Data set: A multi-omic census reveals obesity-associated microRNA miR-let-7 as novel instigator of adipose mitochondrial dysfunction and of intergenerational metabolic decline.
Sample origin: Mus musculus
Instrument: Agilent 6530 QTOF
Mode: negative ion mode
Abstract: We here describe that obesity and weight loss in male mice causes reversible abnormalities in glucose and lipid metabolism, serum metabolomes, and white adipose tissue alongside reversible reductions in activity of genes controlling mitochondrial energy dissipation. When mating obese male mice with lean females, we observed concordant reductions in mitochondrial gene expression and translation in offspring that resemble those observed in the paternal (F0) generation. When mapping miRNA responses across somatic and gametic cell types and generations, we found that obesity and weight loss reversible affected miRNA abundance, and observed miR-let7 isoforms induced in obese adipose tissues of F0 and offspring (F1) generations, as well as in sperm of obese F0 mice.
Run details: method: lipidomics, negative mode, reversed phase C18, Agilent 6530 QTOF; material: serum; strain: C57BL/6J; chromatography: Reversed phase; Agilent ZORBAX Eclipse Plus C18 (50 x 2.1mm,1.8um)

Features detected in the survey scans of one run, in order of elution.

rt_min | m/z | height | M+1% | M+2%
0.09 | 983.003 | 1.3e3 | - | -
0.12 | 217.121 | 2.2e3 | - | -
0.12 | 232.975 | 2.0e3 | - | -
0.13 | 253.031 | 1.1e3 | - | -
0.14 | 397.225 | 1.5e3 | - | -
0.14 | 138.020 | 1.5e3 | - | -
0.14 | 240.976 | 1.2e3 | - | -
0.15 | 134.865 | 1.6e3 | - | -
0.18 | 195.083 | 1.5e3 | - | -
0.18 | 303.000 | 1.1e3 | - | -
0.19 | 301.006 | 1.1e3 | - | -
0.21 | 146.969 | 1.9e3 | - | -
0.21 | 422.136 | 1.8e3 | - | -
0.21 | 158.938 | 1.8e3 | - | -
0.21 | 283.033 | 1.2e3 | - | -
0.22 | 113.071 | 2.7e3 | - | -
0.23 | 340.123 | 1.6e3 | - | -
0.23 | 306.024 | 1.4e3 | - | -
0.24 | 265.150 | 2.4e3 | 23 | -
0.24 | 197.048 | 1.2e3 | - | -
0.24 | 223.140 | 1.1e3 | - | -
0.25 | 403.123 | 1.1e3 | - | -
0.26 | 340.127 | 1.5e3 | - | -
0.26 | 291.199 | 1.2e3 | - | -
0.26 | 227.201 | 1.1e3 | - | -
0.27 | 216.935 | 1.8e3 | - | -
0.28 | 224.027 | 1.8e3 | - | -
0.30 | 1040.029 | 2.2e3 | - | -
0.43 | 958.970 | 2.6e3 | - | -
0.44 | 113.071 | 1.7e3 | - | -
0.45 | 1648.989 | 2.1e3 | - | -
0.48 | 1340.985 | 1.8e3 | 37 | -
0.49 | 792.858 | 3.4e3 | - | -
0.50 | 928.832 | 2.0e3 | - | -
0.75 | 1040.037 | 1.3e3 | - | -
0.76 | 373.012 | 1.3e3 | - | -
0.77 | 213.056 | 2.2e3 | - | -
0.77 | 538.997 | 1.5e3 | - | -
0.77 | 376.105 | 1.5e3 | - | -
0.77 | 871.517 | 2.8e3 | 45 | -
0.77 | 121.030 | 2.2e3 | - | -
0.77 | 939.584 | 1.8e3 | - | -
0.77 | 621.003 | 1.3e3 | - | -
0.77 | 249.149 | 1.2e3 | - | -
0.77 | 651.381 | 1.1e3 | - | -
0.77 | 61.019 | 1.1e3 | - | -
0.78 | 501.299 | 3.0e3 | - | -
0.78 | 169.123 | 2.5e3 | - | -
0.78 | 374.992 | 2.2e3 | - | -
0.78 | 607.357 | 2.0e3 | - | -
0.78 | 132.868 | 1.7e3 | - | -
0.78 | 563.333 | 1.6e3 | - | -
0.78 | 279.231 | 1.6e3 | - | -
0.78 | 453.284 | 1.5e3 | - | -
0.78 | 227.199 | 1.4e3 | - | -
0.79 | 143.023 | 3.2e3 | - | -
0.79 | 113.989 | 2.0e3 | - | -
0.79 | 134.865 | 1.7e3 | - | -
0.79 | 375.181 | 1.7e3 | - | -
0.79 | 257.176 | 1.6e3 | - | -
0.79 | 138.019 | 1.3e3 | - | -
0.79 | 821.486 | 1.1e3 | 60 | -
0.79 | 101.022 | 1.1e3 | - | -
0.80 | 295.225 | 3.2e3 | - | -
0.80 | 269.088 | 3.0e3 | - | -
0.80 | 620.300 | 2.0e3 | - | -
0.80 | 489.276 | 2.0e3 | - | -
0.80 | 197.050 | 1.7e3 | - | -
0.80 | 234.975 | 1.7e3 | - | -
0.80 | 447.231 | 1.5e3 | - | -
0.80 | 698.315 | 1.4e3 | - | -
0.80 | 415.304 | 1.3e3 | - | -
0.80 | 335.032 | 1.3e3 | - | -
0.80 | 300.009 | 1.2e3 | - | -
0.80 | 397.229 | 1.1e3 | - | -
0.81 | 224.024 | 2.4e3 | - | -
0.81 | 221.015 | 2.1e3 | - | -
0.81 | 421.156 | 2.1e3 | - | -
0.81 | 456.995 | 1.6e3 | - | -
0.81 | 150.999 | 1.6e3 | - | -
0.81 | 686.320 | 1.5e3 | - | -
0.81 | 181.008 | 1.5e3 | - | -
0.81 | 306.024 | 1.3e3 | - | -
0.81 | 429.300 | 1.2e3 | - | -
0.81 | 315.252 | 1.1e3 | - | -
0.81 | 423.154 | 1.1e3 | - | -
0.81 | 377.224 | 1.1e3 | - | -
0.81 | 293.049 | 3.4e3 | - | -
0.81 | 217.120 | 2.4e3 | - | -
0.81 | 276.992 | 2.2e3 | - | -
0.81 | 269.213 | 2.2e3 | - | -
0.81 | 777.467 | 1.5e3 | 47 | -
0.81 | 326.179 | 1.4e3 | - | -
0.81 | 400.142 | 1.2e3 | - | -
0.81 | 627.018 | 1.2e3 | - | -
0.81 | 203.027 | 1.2e3 | - | -
0.82 | 255.011 | 1.7e3 | - | -
0.82 | 421.237 | 1.4e3 | - | -
0.82 | 621.308 | 1.3e3 | - | -
0.83 | 573.328 | 2.3e3 | - | -
0.83 | 389.289 | 1.9e3 | - | -
0.83 | 358.995 | 1.4e3 | - | -
0.83 | 146.976 | 1.3e3 | - | -
0.83 | 407.189 | 1.2e3 | - | -
0.84 | 283.035 | 1.4e3 | - | -
0.85 | 962.024 | 3.2e3 | - | -
0.85 | 1162.182 | 2.9e3 | 47 | -
0.86 | 233.154 | 2.9e3 | - | -
0.86 | 1051.946 | 2.4e3 | - | -
0.86 | 1214.183 | 1.8e3 | - | -
0.86 | 1258.206 | 1.7e3 | - | -
0.86 | 1015.985 | 1.6e3 | - | -
0.87 | 337.207 | 3.2e3 | - | -
0.87 | 1186.149 | 2.3e3 | - | -
0.87 | 689.412 | 1.8e3 | - | -
0.87 | 1198.185 | 1.5e3 | - | -
0.89 | 1092.139 | 1.7e3 | - | -
0.90 | 1116.138 | 2.0e3 | - | -
0.91 | 601.348 | 2.3e3 | - | -
0.91 | 183.138 | 1.8e3 | - | -
0.91 | 645.387 | 1.7e3 | - | -
0.91 | 984.258 | 1.5e3 | - | -
0.91 | 253.140 | 3.1e3 | - | -
0.91 | 277.173 | 2.8e3 | - | -
0.91 | 197.963 | 1.9e3 | - | -
0.91 | 335.144 | 1.5e3 | - | -
0.91 | 483.272 | 1.1e3 | - | -
0.92 | 545.014 | 2.2e3 | - | -
0.92 | 298.247 | 2.0e3 | - | -
0.92 | 374.997 | 1.5e3 | - | -
0.92 | 710.325 | 1.5e3 | - | -
0.92 | 528.294 | 1.4e3 | - | -
0.92 | 539.320 | 1.3e3 | - | -
0.92 | 376.099 | 1.2e3 | - | -
0.93 | 381.231 | 3.4e3 | - | -
0.93 | 689.175 | 2.7e3 | - | -
0.93 | 425.257 | 2.2e3 | - | -
0.93 | 267.195 | 1.9e3 | - | -
0.93 | 621.001 | 1.1e3 | 118 | -
0.94 | 116.972 | 3.1e3 | - | -
0.94 | 469.028 | 3.0e3 | - | -
0.94 | 291.008 | 2.9e3 | - | -
0.94 | 401.132 | 2.1e3 | - | -
0.94 | 509.288 | 1.7e3 | - | -
0.94 | 146.980 | 1.6e3 | - | -
0.94 | 551.030 | 1.6e3 | - | -
0.94 | 203.031 | 1.5e3 | - | -
0.94 | 610.348 | 1.3e3 | - | -
0.94 | 359.183 | 1.3e3 | - | -
0.94 | 118.969 | 1.2e3 | - | -
0.94 | 321.007 | 1.2e3 | - | -
0.94 | 134.865 | 1.2e3 | - | -
0.94 | 161.047 | 1.1e3 | - | -
0.94 | 255.013 | 1.1e3 | - | -
0.95 | 335.034 | 2.9e3 | - | -
0.95 | 375.181 | 2.4e3 | - | -
0.95 | 150.999 | 2.4e3 | - | -
0.95 | 373.011 | 2.0e3 | - | -
0.95 | 777.492 | 1.6e3 | 49 | -
0.95 | 627.016 | 1.5e3 | - | -
0.95 | 377.221 | 1.4e3 | - | -
0.95 | 358.998 | 1.1e3 | - | -
0.95 | 482.158 | 1.1e3 | - | -
0.95 | 449.000 | 1.1e3 | - | -
0.96 | 309.176 | 2.8e3 | - | -
0.96 | 388.254 | 2.8e3 | - | -
0.96 | 341.111 | 2.7e3 | - | -
0.96 | 306.026 | 2.0e3 | - | -
0.96 | 329.015 | 1.5e3 | - | -
0.96 | 349.195 | 1.4e3 | - | -
0.96 | 365.034 | 1.3e3 | - | -
0.96 | 335.217 | 1.3e3 | - | -
0.96 | 271.103 | 1.2e3 | - | -
0.96 | 397.226 | 1.1e3 | - | -
0.96 | 200.055 | 1.1e3 | - | -
0.96 | 450.262 | 2.3e3 | - | -
0.96 | 209.005 | 2.0e3 | - | -
0.96 | 417.034 | 1.5e3 | - | -
0.96 | 280.103 | 1.2e3 | - | -
0.96 | 1071.661 | 1.2e3 | - | -
0.97 | 336.182 | 2.2e3 | - | -
0.97 | 753.188 | 2.1e3 | 36 | -
0.97 | 585.333 | 2.0e3 | - | -
0.97 | 674.413 | 1.5e3 | - | -
0.97 | 636.314 | 1.2e3 | - | -
0.97 | 510.298 | 1.1e3 | - | -
0.98 | 353.219 | 2.5e3 | - | -
0.98 | 101.001 | 2.4e3 | - | -
0.98 | 300.008 | 1.8e3 | - | -
0.98 | 185.042 | 1.5e3 | - | -
0.98 | 538.997 | 1.5e3 | - | -
0.98 | 495.295 | 1.5e3 | - | -
0.98 | 225.146 | 1.1e3 | - | -
0.98 | 220.082 | 1.1e3 | - | -
0.99 | 743.357 | 1.6e3 | - | -
0.99 | 824.356 | 1.4e3 | - | -
0.99 | 571.328 | 1.2e3 | - | -
0.99 | 533.284 | 1.1e3 | - | -
1.00 | 630.386 | 2.6e3 | - | -
1.00 | 224.025 | 2.3e3 | - | -
